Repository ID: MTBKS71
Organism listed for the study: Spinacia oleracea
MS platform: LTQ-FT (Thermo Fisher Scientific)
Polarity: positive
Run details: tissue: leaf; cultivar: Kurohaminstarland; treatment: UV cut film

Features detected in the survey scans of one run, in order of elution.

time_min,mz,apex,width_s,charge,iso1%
46.52,425.265,8.2e3,20,-,-
46.55,614.267,1.5e4,16,-,-
46.55,789.766,1.3e4,8,-,-
46.55,921.389,9.3e3,8,-,-
46.55,552.850,8.5e3,16,-,-
46.59,309.998,2.1e4,12,-,-
46.59,308.001,1.9e4,8,-,-
46.59,350.117,1.6e4,29,-,-
46.62,236.184,2.0e4,18,-,-
46.62,541.282,1.8e4,30,3,49
46.62,691.036,1.4e4,16,-,-
46.62,552.833,1.3e4,37,-,-
46.62,394.886,9.3e3,32,-,-
46.62,425.261,9.0e3,22,-,-
46.62,1105.643,8.9e3,33,-,-
46.62,502.580,8.7e3,18,-,-
46.62,460.698,8.1e3,10,-,-
46.66,338.342,1.6e4,56,-,-
46.66,551.353,8.9e3,62,-,-
46.72,236.184,2.2e4,23,-,-
46.72,394.880,9.8e3,20,-,-
46.76,308.001,2.0e4,14,-,-
46.76,789.749,1.2e4,22,-,-
46.85,614.240,1.4e4,17,-,-
46.85,599.411,1.0e4,45,-,-
46.85,579.285,1.0e4,18,-,-
46.85,614.223,8.0e3,10,-,-
46.89,753.553,1.9e4,68,-,-
46.89,915.606,1.2e4,66,1,65
46.95,460.683,9.3e3,27,-,-
46.95,1105.611,8.9e3,13,-,-
47.01,350.117,1.9e4,46,-,-
47.01,614.245,1.7e4,6,-,-
47.01,691.023,1.7e4,27,-,-
47.01,789.735,1.4e4,15,-,-
47.01,552.820,1.4e4,19,-,-
47.01,394.875,1.2e4,21,-,-
47.01,460.688,1.0e4,15,-,-
47.01,502.565,1.0e4,31,-,-
47.01,921.353,9.9e3,19,-,-
47.01,1381.998,9.6e3,17,-,-
47.01,368.551,8.5e3,10,-,-
47.05,425.253,9.8e3,31,-,-
47.05,447.252,9.0e3,30,1,36
47.08,591.500,2.0e4,72,1,51
47.08,754.556,1.1e4,60,1,25
47.11,617.421,2.0e4,54,1,43
47.11,309.998,1.9e4,48,-,-
47.11,552.831,1.4e4,32,-,-
47.11,469.355,1.3e4,128,1,36
47.11,502.575,1.0e4,21,-,-
47.14,635.432,1.8e4,28,1,48
47.14,425.262,8.6e3,17,-,-
47.17,691.059,1.6e4,11,-,-
47.17,552.852,1.3e4,15,-,-
47.17,1105.674,1.1e4,9,-,-
47.17,394.895,1.0e4,31,-,-
47.17,460.712,9.5e3,5,-,-
47.20,932.634,2.3e4,66,1,71
47.20,896.773,9.2e3,25,1,59
47.23,308.001,2.3e4,34,-,-
47.26,541.282,2.7e4,67,-,-
47.26,614.236,1.3e4,15,-,-
47.26,552.816,1.0e4,11,-,-
47.30,583.416,9.2e3,19,-,-
47.30,541.617,8.6e3,34,-,-
47.30,643.241,8.1e3,9,-,-
47.33,839.500,2.3e4,95,-,-
47.33,691.060,1.5e4,8,-,-
47.33,1105.675,1.0e4,13,-,-
47.36,614.267,1.6e4,25,-,-
47.36,552.843,1.3e4,8,-,-
47.36,394.891,1.1e4,8,-,-
47.36,502.586,1.1e4,8,-,-
47.36,460.704,9.8e3,11,-,-
47.42,811.920,1.9e4,127,1,12
47.46,1072.239,1.7e4,18,-,-
47.46,840.503,1.0e4,91,-,-
47.46,1382.021,8.4e3,21,-,-
47.49,856.527,1.3e4,50,1,46
47.49,551.353,9.4e3,53,2,91
47.52,1105.652,8.6e3,18,-,-
47.55,1072.573,1.0e4,18,-,-
47.62,394.889,1.1e4,16,-,-
47.62,425.265,8.8e3,25,-,-
47.65,921.385,9.5e3,21,-,-
47.71,353.269,8.6e3,10,-,-
47.75,350.117,1.7e4,31,-,-
47.75,691.026,1.6e4,10,-,-
47.75,614.247,1.5e4,8,-,-
47.75,394.878,9.7e3,17,-,-
47.75,1105.620,9.0e3,19,-,-
47.75,394.873,8.9e3,8,-,-
47.78,309.998,2.1e4,27,1,24
47.78,789.746,1.3e4,25,-,-
47.78,921.360,8.7e3,12,-,-
47.81,236.184,2.3e4,33,-,-
47.81,614.255,1.6e4,24,-,-
47.81,552.833,1.4e4,35,-,-
47.81,394.883,1.3e4,13,-,-
